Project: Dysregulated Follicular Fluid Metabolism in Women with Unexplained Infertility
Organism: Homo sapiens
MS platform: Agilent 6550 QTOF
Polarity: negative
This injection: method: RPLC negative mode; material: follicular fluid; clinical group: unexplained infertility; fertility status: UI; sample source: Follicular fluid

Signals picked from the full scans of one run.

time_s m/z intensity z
59 128.888 4.3e4 1
59 132.882 1.8e4 -
59 170.829 1.6e4 -
59 172.826 1.2e4 -
59 168.831 9.9e3 -
64 268.795 8.3e4 -
64 270.792 5.1e4 -
64 266.798 4.7e4 -
64 150.883 1.9e4 -
64 152.879 1.8e4 -
64 210.837 1.5e4 -
64 208.841 1.3e4 -
64 539.130 6.3e3 -
68 520.903 5.0e5 -
68 170.940 1.3e5 -
68 172.937 3.9e4 -
68 224.994 3.2e4 -
68 180.968 3.1e4 -
68 442.886 2.9e4 -
68 306.913 2.6e4 -
68 578.860 1.3e4 -
68 126.951 1.3e4 -
68 228.897 1.0e4 -
68 278.824 8.0e3 -
68 276.826 6.5e3 -
68 102.953 6.3e3 -
71 248.956 7.6e5 1
71 112.982 2.7e5 1
71 384.929 2.5e5 -
71 154.970 1.7e5 1
71 204.966 8.2e4 -
71 264.927 8.4e3 -
71 110.981 7.7e3 -
75 237.087 1.4e6 1
75 295.045 3.2e5 1
75 373.060 1.1e5 -
75 167.017 5.3e4 -
75 555.122 3.8e4 -
75 613.080 2.7e4 -
75 215.028 2.6e4 -
